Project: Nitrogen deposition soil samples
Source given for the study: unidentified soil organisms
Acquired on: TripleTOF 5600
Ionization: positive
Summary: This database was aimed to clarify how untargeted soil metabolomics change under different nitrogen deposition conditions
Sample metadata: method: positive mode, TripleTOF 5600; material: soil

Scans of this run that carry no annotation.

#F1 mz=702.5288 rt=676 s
384.327 (28), 385.331 (33), 386.342 (20), 401.355 (16), 402.357 (30), 403.367 (10), 666.601 (100), 667.614 (52), 684.614 (16), 685.619 (21)

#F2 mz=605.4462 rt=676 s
163.075 (18), 177.127 (82), 178.133 (50), 207.102 (45), 208.111 (33), 263.163 (81), 264.172 (100), 309.245 (28), 532.292 (20), 588.370 (35)

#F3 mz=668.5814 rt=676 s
386.342 (6), 387.345 (9), 402.363 (5), 496.435 (6), 498.417 (12), 632.569 (5), 650.574 (100), 650.641 (9), 651.517 (4), 668.589 (82)

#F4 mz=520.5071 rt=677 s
252.268 (6), 264.267 (100), 282.272 (13)

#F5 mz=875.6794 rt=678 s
195.037 (20), 381.382 (11), 586.520 (9), 645.628 (100), 663.615 (7), 663.644 (7), 681.635 (69), 681.682 (13), 696.604 (45), 875.681 (51)

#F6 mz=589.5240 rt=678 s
80.052 (64), 291.232 (14), 307.317 (11), 373.183 (16), 572.464 (20), 573.284 (28), 573.314 (20), 573.400 (10), 573.416 (15), 589.532 (100)

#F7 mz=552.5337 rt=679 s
107.049 (22), 121.065 (11), 133.065 (39), 145.065 (20), 147.080 (14), 163.075 (54), 278.283 (29), 325.139 (13), 534.520 (100), 552.528 (51)

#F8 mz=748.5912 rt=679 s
385.328 (24), 386.336 (17), 401.356 (7), 402.355 (18), 403.362 (11), 666.597 (11), 667.599 (100), 685.618 (16), 703.622 (49), 748.601 (9)

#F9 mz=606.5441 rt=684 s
266.248 (24), 304.298 (52), 362.307 (12), 524.516 (18), 524.528 (20), 570.529 (34), 588.459 (53), 588.533 (62), 589.484 (11), 606.540 (100)

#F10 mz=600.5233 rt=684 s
264.268 (21), 282.281 (32), 282.313 (3), 300.295 (15), 355.289 (3), 383.314 (5), 411.340 (7), 564.534 (31), 582.537 (100), 600.527 (7)

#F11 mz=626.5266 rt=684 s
282.281 (18), 343.185 (15), 409.326 (32), 411.339 (100), 411.372 (16), 437.360 (56), 465.400 (17), 609.465 (26), 609.491 (76), 626.531 (60)

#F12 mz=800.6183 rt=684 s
339.290 (18), 384.331 (23), 401.349 (20), 523.462 (9), 603.531 (22), 665.592 (100), 683.614 (15), 701.614 (49), 723.684 (10), 800.627 (13)

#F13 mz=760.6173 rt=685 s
355.293 (2), 384.326 (39), 401.351 (27), 665.593 (100), 683.586 (11), 683.602 (4), 683.620 (6), 701.619 (55)

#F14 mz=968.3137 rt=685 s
355.297 (61), 371.101 (38), 384.330 (100), 401.346 (39), 431.086 (41), 665.580 (42), 665.607 (62), 666.603 (77), 667.601 (64), 968.320 (58)

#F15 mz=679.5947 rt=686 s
407.372 (38), 435.353 (30), 463.371 (52), 463.388 (17), 464.365 (25), 464.386 (100), 465.368 (15), 582.554 (67), 643.595 (27), 661.625 (42)

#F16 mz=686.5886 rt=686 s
384.325 (13), 385.327 (16), 386.341 (37), 387.346 (22), 401.353 (7), 402.356 (15), 403.369 (13), 404.379 (8), 668.617 (100), 669.629 (11)

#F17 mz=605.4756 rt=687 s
87.046 (44), 177.130 (100), 178.129 (48), 207.097 (32), 219.133 (74), 263.161 (59), 263.174 (27), 264.168 (95), 476.243 (37), 588.474 (68)

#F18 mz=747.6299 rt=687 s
384.327 (15), 385.328 (20), 401.352 (15), 402.355 (16), 665.599 (11), 666.594 (100), 684.606 (22), 684.662 (2), 701.609 (2), 702.617 (49)

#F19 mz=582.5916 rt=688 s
278.286 (27), 281.292 (6), 282.280 (37), 296.289 (8), 299.296 (15), 518.529 (7), 537.533 (41), 546.515 (12), 546.534 (12), 564.531 (100)

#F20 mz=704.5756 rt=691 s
385.332 (23), 386.331 (25), 387.343 (26), 388.346 (19), 403.356 (17), 404.362 (16), 668.597 (69), 669.614 (100), 686.621 (24), 687.635 (21)

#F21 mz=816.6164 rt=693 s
313.272 (64), 339.287 (51), 517.347 (12), 577.517 (100), 595.538 (8), 665.590 (12), 685.613 (9), 781.631 (14), 799.694 (12), 816.613 (86)

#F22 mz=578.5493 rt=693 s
97.102 (8), 278.286 (15), 290.286 (33), 304.290 (10), 322.313 (100), 340.315 (28), 542.531 (10), 560.516 (24), 560.543 (45), 578.542 (92)

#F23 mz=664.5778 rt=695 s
332.294 (19), 374.342 (26), 381.383 (28), 382.389 (19), 416.383 (26), 496.256 (13), 619.516 (43), 646.630 (77), 647.629 (35), 664.578 (100)

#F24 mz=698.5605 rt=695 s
332.298 (19), 374.345 (24), 416.386 (46), 439.338 (7), 509.491 (8), 618.539 (18), 619.520 (100), 662.610 (24), 663.596 (6), 680.612 (31)

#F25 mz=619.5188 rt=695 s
95.089 (5), 195.039 (6), 332.297 (60), 339.232 (6), 353.265 (7), 374.345 (50), 381.281 (6), 381.297 (6), 416.393 (100), 601.498 (10)

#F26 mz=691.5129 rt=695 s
110.037 (4), 151.061 (100), 332.301 (4), 691.515 (88)

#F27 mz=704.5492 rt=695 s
385.326 (17), 386.334 (30), 387.335 (19), 401.353 (15), 402.356 (19), 403.367 (12), 668.614 (43), 669.622 (100), 687.632 (36), 704.551 (13)

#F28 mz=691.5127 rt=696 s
110.035 (2), 151.061 (100), 691.513 (65)

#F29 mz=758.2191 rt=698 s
147.065 (8), 221.084 (11), 281.051 (52), 326.965 (5), 341.018 (24), 355.069 (14), 415.035 (14), 429.087 (22), 503.106 (26), 758.218 (100)

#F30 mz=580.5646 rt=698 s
109.099 (5), 256.255 (13), 256.273 (10), 306.299 (20), 324.314 (31), 342.316 (9), 544.532 (6), 562.513 (31), 562.548 (100), 580.558 (57)
